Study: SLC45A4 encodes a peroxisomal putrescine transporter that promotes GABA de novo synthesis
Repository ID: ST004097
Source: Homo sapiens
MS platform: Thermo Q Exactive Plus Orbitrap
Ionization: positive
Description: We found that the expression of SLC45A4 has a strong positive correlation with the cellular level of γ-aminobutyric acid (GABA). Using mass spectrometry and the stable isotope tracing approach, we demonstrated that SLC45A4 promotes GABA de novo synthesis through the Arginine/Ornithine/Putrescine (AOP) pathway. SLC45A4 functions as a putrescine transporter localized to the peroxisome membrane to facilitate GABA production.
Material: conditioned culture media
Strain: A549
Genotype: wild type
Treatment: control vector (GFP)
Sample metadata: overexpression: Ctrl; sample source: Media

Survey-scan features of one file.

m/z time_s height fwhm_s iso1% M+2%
437.792 1028 4.2e4 7 - -
451.288 1028 5.4e4 12 - -
429.275 1028 4.5e4 7 - -
194.139 1028 4.1e4 6 - -
114.055 1028 4.0e4 3 - -
139.075 1029 4.3e4 22 - -
376.211 1029 4.3e4 17 - -
184.097 1029 4.2e4 8 - -
211.096 1030 5.5e4 3 - -
254.160 1030 1.8e5 416 - -
520.333 1030 7.3e4 360 - -
302.196 1030 4.1e4 17 - -
503.330 1030 4.9e4 17 - -
276.196 1030 4.1e4 4 - -
476.307 1031 1.2e5 365 - -
252.189 1031 3.9e4 19 - -
171.113 1031 3.9e4 4 - -
180.159 1031 3.8e4 8 - -
259.115 1031 4.7e4 61 - -
360.223 1032 1.3e5 171 - -
158.922 1032 6.2e4 157 - -
233.099 1032 4.3e4 5 - -
247.034 1032 4.0e4 8 - -
211.096 1032 6.0e4 5 - -
241.105 1032 5.3e4 95 - -
433.284 1032 4.3e4 12 - -
371.316 1032 4.0e4 6 - -
199.046 1032 4.0e4 14 - -
225.110 1032 4.0e4 20 - -
183.062 1034 3.9e4 5 - -
159.076 1034 3.9e4 4 - -
606.369 1035 4.7e4 2 - -
429.275 1035 4.2e4 6 - -
231.084 1036 4.3e4 9 - -
211.095 1036 5.2e4 8 - -
163.097 1036 3.9e4 4 - -
245.099 1037 3.9e4 5 - -
255.120 1037 3.8e4 6 - -
112.040 1037 3.9e4 17 - -
211.096 1037 5.5e4 7 - -
117.066 1037 4.7e4 7 - -
218.139 1038 4.2e4 8 - -
99.081 1038 4.1e4 22 - -
224.121 1038 4.0e4 7 - -
126.055 1038 3.9e4 12 - -
504.338 1039 1.1e5 163 - -
240.152 1039 8.3e4 564 - -
151.087 1039 4.6e4 11 - -
94.066 1039 4.3e4 13 - -
448.276 1039 3.9e4 15 - -
184.889 1039 3.8e4 14 - -
100.087 1039 4.4e4 16 - -
244.166 1040 6.5e4 79 - -
196.133 1040 3.9e4 10 - -
224.186 1040 4.6e4 72 - -
171.113 1040 3.9e4 5 - -
247.004 1041 6.5e4 92 - -
119.082 1042 5.7e4 83 - -
84.045 1042 3.8e4 4 - -
301.205 1042 1.1e5 179 - -
592.390 1042 9.7e4 203 - -
636.416 1042 8.4e4 169 - -
205.107 1042 4.7e4 36 - -
227.212 1042 4.4e4 2 - -
87.067 1042 4.3e4 44 - -
255.120 1042 4.8e4 13 - -
240.925 1042 4.3e4 12 - -
606.370 1043 4.7e4 12 - -
327.201 1043 4.5e4 19 - -
393.265 1043 1.0e5 163 - -
214.983 1043 3.9e4 5 - -
211.095 1044 6.6e4 8 - -
166.052 1044 4.7e4 35 - -
237.164 1044 4.3e4 10 - -
272.258 1044 4.1e4 3 - -
117.066 1046 4.5e4 16 - -
159.113 1047 5.5e4 521 - -
143.082 1047 4.2e4 8 - -
218.139 1047 4.2e4 4 - -
106.050 1047 4.1e4 21 - -
222.005 1047 4.0e4 31 - -
433.284 1047 4.2e4 31 - -
272.170 1048 1.9e5 272 - -
302.196 1048 4.5e4 14 - -
429.275 1048 4.3e4 6 - -
211.133 1048 3.9e4 9 - -
181.134 1049 4.6e4 29 - -
183.062 1049 4.1e4 26 - -
245.099 1049 4.0e4 3 - -
120.102 1049 4.0e4 17 - -
178.107 1050 9.3e4 394 - -
194.147 1050 4.4e4 17 - -
376.211 1050 4.3e4 15 - -
420.279 1050 3.8e4 6 - -
200.988 1050 5.8e4 69 - -
503.330 1051 4.7e4 19 - -
460.312 1051 1.2e5 189 - -
206.027 1051 6.2e4 107 - -
211.096 1051 5.4e4 9 - -
231.084 1052 4.2e4 24 - -
197.089 1052 6.0e4 81 - -
227.139 1052 1.4e5 261 - -
415.278 1052 1.1e5 101 - -
233.099 1052 4.9e4 35 - -
150.113 1052 4.7e4 41 - -
225.110 1052 3.8e4 2 - -
144.927 1053 7.8e4 69 - -
451.288 1053 4.9e4 18 - -
446.260 1053 4.3e4 7 - -
139.075 1053 3.8e4 4 - -
87.067 1053 4.2e4 14 - -
197.128 1054 4.2e4 23 - -
564.359 1054 5.6e4 136 - -
211.096 1054 5.2e4 2 - -
131.082 1054 4.9e4 76 - -
134.118 1054 4.9e4 47 - -
124.040 1054 4.1e4 21 - -
371.252 1055 7.2e4 47 - -
200.023 1055 5.4e4 47 - -
227.212 1055 4.3e4 7 - -
203.053 1055 3.9e4 14 - -
180.139 1055 3.9e4 5 - -
606.369 1056 4.7e4 4 - -
191.103 1056 3.9e4 9 - -
219.110 1056 4.1e4 21 - -
114.055 1056 4.0e4 22 - -
212.128 1056 3.9e4 14 - -
327.201 1057 4.1e4 13 - -
107.071 1057 1.4e5 181 - -
124.097 1057 1.1e5 154 - -
197.121 1057 1.0e5 596 - -
184.889 1057 4.2e4 12 - -
335.181 1057 3.9e4 4 - -
130.123 1057 3.9e4 2 - -
211.095 1058 5.6e4 6 - -
127.087 1059 1.2e5 304 - -
100.087 1061 4.5e4 16 - -
255.120 1062 4.0e4 10 - -
180.095 1062 6.2e4 454 - -
372.259 1063 5.5e4 196 - -
503.330 1063 4.5e4 2 - -
84.045 1063 4.0e4 2 - -
171.113 1063 3.9e4 7 - -
116.090 1063 8.4e4 71 - -
415.779 1063 4.1e4 8 - -
123.117 1064 4.0e4 7 - -
257.179 1064 9.5e4 368 - -
226.165 1064 4.7e4 126 - -
212.128 1064 4.1e4 8 - -
302.196 1064 4.0e4 7 - -
143.082 1064 4.0e4 7 - -
327.201 1064 5.0e4 5 - -
237.164 1064 4.2e4 4 - -
120.102 1064 4.1e4 5 - -
296.100 1064 4.0e4 6 - -
185.081 1064 4.0e4 4 - -
99.081 1064 3.9e4 14 - -
184.097 1065 3.8e4 4 - -
199.170 1066 4.2e4 5 - -
373.176 1066 3.9e4 2 - -
191.103 1066 3.8e4 3 - -
109.102 1067 5.0e4 77 - -
304.285 1067 1.2e5 23 - -
318.264 1067 5.5e4 169 - -
255.207 1067 4.6e4 15 - -
199.046 1067 4.0e4 31 - -
503.330 1067 4.2e4 12 - -
139.112 1068 3.9e4 5 - -
234.134 1069 1.7e5 196 - -
211.097 1069 8.0e4 25 - -
228.150 1069 6.5e4 31 - -
227.212 1069 6.2e4 26 - -
201.073 1069 5.2e4 114 - -
268.175 1069 4.8e4 50 - -
103.051 1069 4.0e4 6 - -
226.180 1069 1.7e5 475 - -
219.134 1069 1.7e5 553 - -
311.205 1069 1.4e5 322 - -
267.180 1069 1.1e5 171 - -
264.253 1069 7.4e4 35 - -
256.154 1069 7.3e4 145 - -
230.175 1069 7.2e4 180 - -
141.091 1069 4.8e4 49 - -
117.066 1069 3.9e4 9 - -
99.081 1069 4.4e4 19 - -
228.159 1069 4.2e4 10 - -
186.149 1069 4.1e4 14 - -
209.154 1069 3.8e4 5 - -
139.075 1070 4.4e4 30 - -
158.081 1070 4.3e4 5 - -
247.227 1071 7.3e4 30 - -
270.279 1071 4.6e4 17 - -
191.164 1071 4.2e4 4 - -
199.046 1071 4.1e4 2 - -
200.201 1071 4.2e4 3 - -
108.081 1071 4.1e4 32 - -
163.133 1071 1.9e5 235 - -
198.185 1071 6.5e4 162 - -
284.295 1071 5.2e4 12 - -
227.201 1071 4.1e4 5 - -
